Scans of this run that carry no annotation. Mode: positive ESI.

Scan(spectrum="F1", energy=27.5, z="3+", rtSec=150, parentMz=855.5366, peaks=[
    (309.2801,999),
    (1609.6447,373),
    (1783.0944,347),
    (177.1131,346),
    (1322.3738,333),
    (1392.6215,325),
    (1131.4701,283),
    (307.2636,281),
    (883.8270,277),
    (327.2014,262),
    (484.1259,258),
    (452.4205,244),
    (381.0414,237)
])

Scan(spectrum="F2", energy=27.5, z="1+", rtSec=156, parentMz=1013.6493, peaks=[
    (184.0739,999),
    (104.1073,552),
    (494.3271,219),
    (520.3418,200),
    (476.3141,78),
    (91.9502,64),
    (502.3275,45),
    (86.0967,42),
    (89.0599,28),
    (178.8938,23),
    (602.9937,23),
    (258.1115,23),
    (214.9924,22),
    (196.2444,21)
])

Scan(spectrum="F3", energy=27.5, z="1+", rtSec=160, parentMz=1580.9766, peaks=[
    (483.2500,999),
    (542.3240,611),
    (146.9820,38),
    (619.4302,37),
    (337.2764,30),
    (252.8060,29),
    (244.1501,27),
    (224.6829,22),
    (154.7824,21)
])

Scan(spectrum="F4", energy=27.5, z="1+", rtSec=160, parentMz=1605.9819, peaks=[
    (483.2500,999),
    (542.3240,533),
    (507.2518,406),
    (484.2556,312),
    (1265.1973,180),
    (774.4323,162),
    (566.3218,161),
    (530.8160,146),
    (971.2401,136),
    (659.5553,134),
    (817.1616,133),
    (719.4177,126),
    (337.2728,112),
    (452.5741,108)
])

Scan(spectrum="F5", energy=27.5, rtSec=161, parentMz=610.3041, peaks=[
    (483.2513,999),
    (104.1072,775),
    (91.9521,288),
    (542.3228,213),
    (146.9822,154),
    (256.7434,113),
    (296.9250,103),
    (165.8961,102),
    (65.9072,98)
])

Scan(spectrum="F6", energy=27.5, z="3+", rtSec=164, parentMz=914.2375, peaks=[
    (309.2800,999),
    (310.2830,208),
    (1382.0349,141),
    (970.4095,139),
    (1591.2568,131),
    (327.2048,124),
    (195.1242,113),
    (307.2641,104),
    (197.3361,94),
    (285.2762,92),
    (601.7047,92),
    (265.3962,77),
    (227.1207,76),
    (190.9711,76)
])

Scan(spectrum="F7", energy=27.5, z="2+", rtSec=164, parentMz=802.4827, peaks=[
    (309.2808,999),
    (1266.7269,533),
    (133.0860,528),
    (1438.4862,523),
    (1400.8850,499),
    (583.9450,497),
    (431.5061,482),
    (795.2247,480),
    (464.8183,452),
    (572.4389,435),
    (394.0357,433),
    (177.1122,370),
    (293.0696,358),
    (209.3294,306)
])

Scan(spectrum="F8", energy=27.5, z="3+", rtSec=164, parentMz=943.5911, peaks=[
    (309.2799,999),
    (1527.2999,249),
    (1598.8148,204),
    (238.1785,162),
    (205.8554,127)
])

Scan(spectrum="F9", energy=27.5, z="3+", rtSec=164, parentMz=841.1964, peaks=[
    (309.2800,999),
    (310.2834,268),
    (307.2659,202),
    (1297.4648,186),
    (610.2569,169),
    (283.2640,161),
    (327.2053,145),
    (669.1703,143),
    (456.9631,130),
    (230.8192,130),
    (219.5523,112),
    (215.8486,105),
    (185.6029,105),
    (191.8607,90)
])

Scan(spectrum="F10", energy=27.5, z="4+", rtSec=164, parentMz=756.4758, peaks=[
    (309.2804,999),
    (2990.5181,255),
    (310.2850,249),
    (246.0455,145),
    (336.0071,145),
    (388.6536,144)
])

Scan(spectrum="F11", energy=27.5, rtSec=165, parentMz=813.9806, peaks=[
    (91.9514,999),
    (89.0599,622),
    (133.0857,367),
    (682.4518,189),
    (336.9485,164),
    (65.0595,135)
])

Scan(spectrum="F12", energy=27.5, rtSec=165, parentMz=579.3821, peaks=[
    (91.9500,999),
    (184.0739,816),
    (104.1072,719),
    (397.8158,528),
    (91.0674,418)
])

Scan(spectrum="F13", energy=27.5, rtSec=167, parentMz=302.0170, peaks=[
    (112.1003,999),
    (91.9525,803),
    (287.6945,393),
    (157.0916,362),
    (228.1778,352),
    (298.9693,343),
    (54.0194,342),
    (70.0659,341)
])

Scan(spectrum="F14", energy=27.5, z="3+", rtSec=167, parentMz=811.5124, peaks=[
    (309.2794,999),
    (177.1126,260),
    (310.2826,147),
    (1544.6737,122),
    (1953.8483,116),
    (746.8439,105),
    (1000.3380,104),
    (535.3145,103),
    (859.1807,101),
    (283.1757,101),
    (645.9225,97),
    (431.4639,95),
    (239.1493,94),
    (521.7239,92)
])

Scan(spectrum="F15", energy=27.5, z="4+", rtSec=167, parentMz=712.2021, peaks=[
    (309.2805,999),
    (984.8208,435),
    (873.1036,414),
    (547.4716,380),
    (497.2851,379),
    (405.1216,335),
    (455.4019,328),
    (202.2312,315)
])

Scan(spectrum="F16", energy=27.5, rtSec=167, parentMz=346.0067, peaks=[
    (302.0316,999),
    (146.0189,456),
    (170.7899,389)
])

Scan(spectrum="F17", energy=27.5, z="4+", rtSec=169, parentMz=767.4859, peaks=[
    (309.2794,999),
    (310.2840,180),
    (1511.6063,105),
    (820.7241,83),
    (858.7414,83),
    (712.2645,81),
    (283.2580,79),
    (327.2016,77),
    (605.8867,75),
    (269.1434,62)
])

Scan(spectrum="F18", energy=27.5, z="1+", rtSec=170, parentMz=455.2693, peaks=[
    (399.2113,999),
    (235.0906,896),
    (236.0984,725),
    (203.1185,501),
    (120.0812,321),
    (85.0525,212),
    (152.0533,169),
    (146.0604,144),
    (189.1029,126),
    (343.1493,71),
    (237.1056,66),
    (90.0376,60),
    (455.2740,52),
    (175.0867,51)
])

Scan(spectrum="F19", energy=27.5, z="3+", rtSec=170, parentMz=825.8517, peaks=[
    (309.2797,999),
    (177.1126,290),
    (307.2634,224),
    (371.2256,164),
    (239.1492,138),
    (420.2141,125),
    (195.1234,114),
    (246.5649,109),
    (215.9327,93),
    (218.2865,90)
])

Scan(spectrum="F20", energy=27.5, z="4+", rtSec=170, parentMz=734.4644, peaks=[
    (309.2796,999),
    (310.2816,239),
    (283.2631,164),
    (1876.3922,149),
    (783.8595,134),
    (619.0939,131),
    (574.2709,123),
    (634.7769,112),
    (270.0995,101),
    (434.6407,99)
])

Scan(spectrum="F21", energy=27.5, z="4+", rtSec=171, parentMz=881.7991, peaks=[
    (309.2807,999),
    (1988.1357,422),
    (1507.7003,387),
    (609.1849,319),
    (747.0024,318),
    (310.2822,271),
    (316.9638,251),
    (397.2013,245),
    (275.2123,228),
    (280.8138,217)
])

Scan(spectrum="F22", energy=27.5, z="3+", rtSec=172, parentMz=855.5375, peaks=[
    (309.2795,999),
    (177.1128,239),
    (310.2831,189),
    (415.2547,105),
    (239.1496,95),
    (1588.7228,71),
    (327.2027,70),
    (1875.6924,61),
    (596.6051,59),
    (737.0493,54),
    (221.1389,54),
    (283.1754,48),
    (324.0777,41),
    (268.2198,39)
])

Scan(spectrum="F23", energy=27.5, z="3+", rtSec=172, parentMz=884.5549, peaks=[
    (309.2795,999),
    (518.3256,254),
    (310.2827,171),
    (459.2509,149),
    (371.2281,86),
    (221.1392,77),
    (327.2019,66),
    (2327.3840,63),
    (283.1765,54),
    (841.3237,52),
    (914.2244,51),
    (1109.3496,49),
    (239.1494,44),
    (331.1766,39)
])

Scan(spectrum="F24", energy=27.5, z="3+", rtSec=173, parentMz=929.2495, peaks=[
    (309.2793,999),
    (310.2835,239),
    (772.6689,86),
    (283.1775,68),
    (395.2209,65),
    (356.3046,64),
    (327.2040,60),
    (233.7435,58),
    (386.7808,56)
])

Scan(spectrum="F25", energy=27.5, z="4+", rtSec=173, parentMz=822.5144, peaks=[
    (309.2789,999),
    (310.2834,275),
    (2183.4194,162),
    (2496.9697,155),
    (1001.8096,152),
    (945.9120,151),
    (811.7357,144),
    (1627.1427,135),
    (917.7546,129),
    (384.3012,128),
    (655.7616,125),
    (811.9771,121),
    (573.6081,119),
    (363.3533,102)
])

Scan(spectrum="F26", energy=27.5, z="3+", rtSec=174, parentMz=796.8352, peaks=[
    (309.2788,999),
    (177.1122,290),
    (310.2829,196),
    (2321.5903,170),
    (327.2021,133),
    (283.1748,132),
    (712.3998,129),
    (687.3678,112),
    (178.9719,84),
    (195.1234,81),
    (219.9669,76),
    (222.7788,75)
])

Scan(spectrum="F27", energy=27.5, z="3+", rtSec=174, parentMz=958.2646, peaks=[
    (309.2793,999),
    (310.2854,136),
    (986.0297,93),
    (307.2654,91),
    (1559.6855,90),
    (283.1785,78),
    (575.7476,75),
    (675.2839,74),
    (748.3967,73),
    (327.2034,70),
    (454.7634,66),
    (463.2549,63),
    (274.8764,59),
    (238.3147,49)
])

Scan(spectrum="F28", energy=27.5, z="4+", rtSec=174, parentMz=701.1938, peaks=[
    (309.2810,999),
    (1646.5580,417),
    (2030.9301,398),
    (1825.5140,383),
    (2121.3599,381),
    (1647.0426,342),
    (1894.2837,336),
    (1537.0537,329),
    (811.6507,323),
    (953.7155,309),
    (779.9897,300),
    (487.3153,288),
    (330.7737,251),
    (462.5165,250)
])

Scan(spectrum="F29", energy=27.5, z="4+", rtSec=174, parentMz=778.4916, peaks=[
    (309.2791,999),
    (310.2831,241),
    (283.1765,102),
    (327.2021,93),
    (1245.1632,92),
    (1098.7673,82)
])

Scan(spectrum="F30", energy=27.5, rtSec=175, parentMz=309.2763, peaks=[
    (91.9537,999),
    (309.2787,732),
    (286.0101,314),
    (94.0476,285)
])

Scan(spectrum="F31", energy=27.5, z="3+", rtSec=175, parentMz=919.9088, peaks=[
    (283.2641,999),
    (2093.0286,939),
    (2708.0815,936),
    (309.2802,933),
    (1443.8746,839),
    (1169.2100,802),
    (236.0044,556),
    (234.1068,544),
    (205.3411,511)
])

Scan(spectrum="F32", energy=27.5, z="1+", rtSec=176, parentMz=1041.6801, peaks=[
    (184.0739,999),
    (104.1072,206),
    (546.3548,92),
    (91.9528,37),
    (528.3461,37),
    (496.3397,35),
    (198.0906,29),
    (86.0964,29),
    (178.9272,27),
    (125.1215,23),
    (89.0602,22)
])

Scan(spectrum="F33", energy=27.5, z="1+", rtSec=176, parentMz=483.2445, peaks=[
    (483.2476,999),
    (184.0742,942),
    (146.9822,798),
    (91.9494,634),
    (104.1073,450),
    (91.9548,324)
])

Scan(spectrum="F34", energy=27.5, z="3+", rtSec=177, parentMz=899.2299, peaks=[
    (309.2797,999),
    (310.2829,184),
    (371.2321,64),
    (239.1491,61),
    (283.1768,50),
    (2253.1587,48),
    (1205.2699,45),
    (327.2032,45),
    (283.2661,44),
    (375.2076,43),
    (1528.2670,42),
    (199.0966,42),
    (1199.1655,42),
    (420.2349,40)
])

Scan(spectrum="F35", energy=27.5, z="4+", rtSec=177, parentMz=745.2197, peaks=[
    (309.2793,999),
    (310.2848,304),
    (2001.5114,134),
    (1445.9703,122),
    (283.1769,116),
    (221.1387,101),
    (468.4706,98),
    (300.5952,95),
    (303.3558,86),
    (295.4216,81)
])

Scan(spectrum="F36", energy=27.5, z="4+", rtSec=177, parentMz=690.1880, peaks=[
    (309.2797,999),
    (834.0311,467),
    (1835.9612,455),
    (1061.9594,436),
    (1128.4097,383),
    (400.0941,378),
    (276.1252,311),
    (233.5407,309),
    (234.7846,283),
    (254.1714,263)
])

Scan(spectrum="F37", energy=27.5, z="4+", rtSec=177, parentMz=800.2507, peaks=[
    (309.2796,999),
    (2472.5327,143),
    (310.2843,114),
    (2033.8250,113),
    (956.4399,113),
    (1006.6671,105),
    (1072.3381,100),
    (1218.8184,100),
    (690.5936,89)
])

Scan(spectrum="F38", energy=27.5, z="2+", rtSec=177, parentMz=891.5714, peaks=[
    (133.0862,999),
    (283.2644,500),
    (307.2650,489),
    (546.3585,282),
    (794.1374,228),
    (1023.4873,225),
    (184.0734,223),
    (177.1127,211),
    (309.2788,209),
    (1070.7805,207),
    (956.6544,201),
    (426.1483,164),
    (416.7580,155),
    (169.6898,146)
])

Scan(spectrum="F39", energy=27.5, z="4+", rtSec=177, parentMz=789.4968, peaks=[
    (309.2798,999),
    (310.2850,189),
    (2845.3381,120),
    (2646.2808,115),
    (2350.0471,112),
    (283.2620,95),
    (861.9023,92),
    (1018.5355,91),
    (578.6780,90),
    (780.4548,88),
    (239.1498,82),
    (721.1777,79),
    (282.1734,77),
    (494.7444,75)
])

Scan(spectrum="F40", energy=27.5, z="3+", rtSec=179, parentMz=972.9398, peaks=[
    (309.2796,999),
    (310.2828,179),
    (2122.4653,110),
    (2314.6726,96),
    (2191.0747,96),
    (1607.4464,96),
    (426.2914,86),
    (939.0720,77),
    (302.7968,67),
    (215.0562,65)
])

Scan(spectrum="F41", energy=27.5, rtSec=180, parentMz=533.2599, peaks=[
    (91.9485,999),
    (533.2671,633),
    (146.9826,460),
    (111.1199,400),
    (214.0090,378)
])

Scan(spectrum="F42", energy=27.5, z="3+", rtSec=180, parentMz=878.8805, peaks=[
    (309.2794,999),
    (1440.6001,113),
    (588.1764,103),
    (319.1091,77),
    (375.2051,72),
    (188.9667,63)
])

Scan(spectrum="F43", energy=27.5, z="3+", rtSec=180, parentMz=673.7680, peaks=[
    (184.0733,999),
    (1430.9569,717),
    (1081.0533,684),
    (765.7266,671),
    (307.2631,614),
    (292.2810,549),
    (177.1119,526),
    (264.6587,519),
    (235.2994,475),
    (215.9139,441),
    (212.0132,436),
    (157.6496,426),
    (149.4688,406),
    (169.9480,401)
])

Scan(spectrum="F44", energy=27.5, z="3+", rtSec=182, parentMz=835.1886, peaks=[
    (309.2794,999),
    (177.1125,180),
    (310.2835,157),
    (673.3139,86),
    (459.2501,82),
    (1139.4503,73),
    (309.3140,60),
    (384.1887,57),
    (239.1481,57),
    (419.4514,56),
    (310.7196,54),
    (261.4066,53),
    (215.0107,53),
    (283.1769,52)
])

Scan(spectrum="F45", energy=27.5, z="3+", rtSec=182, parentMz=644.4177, peaks=[
    (133.0863,999),
    (177.1120,262),
    (627.4676,179),
    (301.2741,159),
    (602.5449,147),
    (750.1686,136),
    (528.2714,122),
    (384.0435,119),
    (257.2469,113),
    (307.2663,112),
    (304.3845,110),
    (330.7581,107),
    (235.9892,98),
    (196.2304,93)
])

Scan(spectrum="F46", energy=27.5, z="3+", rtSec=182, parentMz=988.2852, peaks=[
    (309.2801,999),
    (310.2847,272),
    (2235.3269,242),
    (1247.4331,210),
    (1707.0305,200),
    (1103.9758,182),
    (486.3925,171),
    (733.5178,166),
    (678.0988,165),
    (346.7824,142),
    (399.3795,140),
    (277.9177,129),
    (239.2717,123),
    (247.3878,113)
])

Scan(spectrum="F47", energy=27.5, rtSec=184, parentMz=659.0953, peaks=[
    (89.0600,999),
    (91.9533,546),
    (133.0867,485),
    (221.9520,435),
    (447.7266,412),
    (65.0470,329)
])

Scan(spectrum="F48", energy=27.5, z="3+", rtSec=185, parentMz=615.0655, peaks=[
    (133.0864,999),
    (534.2398,961),
    (346.0713,878),
    (287.5898,796),
    (224.4369,786),
    (150.6778,779),
    (325.1638,773),
    (217.8503,770),
    (187.0711,690),
    (178.7146,644),
    (161.1100,639),
    (139.0722,550)
])

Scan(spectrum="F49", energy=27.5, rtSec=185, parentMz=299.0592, peaks=[
    (299.0627,999),
    (281.0514,87),
    (91.9534,61),
    (283.0312,50),
    (76.9651,16),
    (164.0013,14),
    (160.8208,14)
])

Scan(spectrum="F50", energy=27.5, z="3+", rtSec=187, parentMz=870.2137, peaks=[
    (309.2796,999),
    (310.2832,166),
    (307.2643,101),
    (283.1757,80),
    (327.2031,57),
    (239.1492,55),
    (371.2304,42),
    (375.2031,35),
    (308.2693,35),
    (199.0972,31),
    (507.2838,31),
    (287.1515,30),
    (419.2320,29),
    (331.1771,28)
])

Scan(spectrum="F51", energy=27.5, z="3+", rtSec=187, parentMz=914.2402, peaks=[
    (309.2796,999),
    (310.2833,172),
    (327.2018,79),
    (415.2561,50),
    (307.2649,49),
    (283.1759,42),
    (221.1389,36),
    (239.1498,36),
    (1388.5048,35),
    (1509.0155,34),
    (331.1794,34),
    (375.2021,33),
    (411.0993,32),
    (626.4582,29)
])

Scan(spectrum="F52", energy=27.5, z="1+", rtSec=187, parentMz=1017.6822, peaks=[
    (184.0740,999),
    (104.1073,237),
    (496.3412,160),
    (522.3575,51),
    (478.3317,43),
    (86.0967,42),
    (91.9530,16),
    (504.3429,12)
])

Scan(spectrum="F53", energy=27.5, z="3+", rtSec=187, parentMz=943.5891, peaks=[
    (309.2798,999),
    (310.2834,150),
    (283.1754,81),
    (239.1497,69),
    (1821.5702,68),
    (794.1502,64),
    (912.6461,63),
    (352.4498,59),
    (892.3892,58),
    (275.5848,47),
    (253.5835,47),
    (208.9383,45)
])

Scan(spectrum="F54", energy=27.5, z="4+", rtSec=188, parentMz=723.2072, peaks=[
    (309.2792,999),
    (1782.0599,213),
    (1014.6286,200),
    (1725.1135,184),
    (1131.3910,180),
    (943.8423,162),
    (979.9164,159),
    (328.2593,152),
    (544.0334,152)
])

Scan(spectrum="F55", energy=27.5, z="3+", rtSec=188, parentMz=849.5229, peaks=[
    (309.2796,999),
    (177.1127,143),
    (310.2827,135),
    (1780.8158,101),
    (1045.4089,76),
    (610.4521,74),
    (598.8554,73),
    (499.9955,71),
    (381.7188,70),
    (490.4486,69),
    (279.9234,54)
])

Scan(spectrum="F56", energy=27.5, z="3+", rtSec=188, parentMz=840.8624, peaks=[
    (309.2797,999),
    (496.3397,174),
    (177.1124,137),
    (310.2825,128),
    (184.0735,71),
    (283.1758,55),
    (327.2016,54),
    (221.1390,51),
    (239.1496,49),
    (309.3151,48),
    (175.0973,46),
    (287.1485,42),
    (463.2589,41),
    (199.0966,41)
])

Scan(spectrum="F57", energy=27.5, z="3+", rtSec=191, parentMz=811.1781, peaks=[
    (309.2797,999),
    (310.2825,250),
    (177.1123,133),
    (239.1499,68),
    (283.1762,51),
    (199.0970,50),
    (371.2325,49),
    (791.4203,48),
    (283.2643,41),
    (476.5192,40),
    (195.1229,40),
    (378.4934,37),
    (269.1376,35),
    (404.8824,33)
])

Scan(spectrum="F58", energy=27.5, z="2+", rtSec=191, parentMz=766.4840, peaks=[
    (133.0867,999),
    (309.2808,757),
    (459.2502,587),
    (953.6221,517),
    (1215.1509,513),
    (170.4672,510),
    (143.5264,493),
    (762.1625,481),
    (180.5460,450),
    (148.8588,448),
    (152.8640,444)
])

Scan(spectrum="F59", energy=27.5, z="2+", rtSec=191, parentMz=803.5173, peaks=[
    (307.2635,999),
    (133.0858,640),
    (1523.6409,517),
    (867.9944,401),
    (283.2637,373),
    (280.8063,275),
    (177.1131,270),
    (159.7772,260),
    (164.7575,254),
    (162.5137,223),
    (160.6389,205)
])

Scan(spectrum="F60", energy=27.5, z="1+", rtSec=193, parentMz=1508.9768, peaks=[
    (104.1073,999),
    (459.2503,643),
    (518.3222,608),
    (1399.7150,82)
])

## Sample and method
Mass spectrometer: Thermo Q Exactive Orbitrap
Sample: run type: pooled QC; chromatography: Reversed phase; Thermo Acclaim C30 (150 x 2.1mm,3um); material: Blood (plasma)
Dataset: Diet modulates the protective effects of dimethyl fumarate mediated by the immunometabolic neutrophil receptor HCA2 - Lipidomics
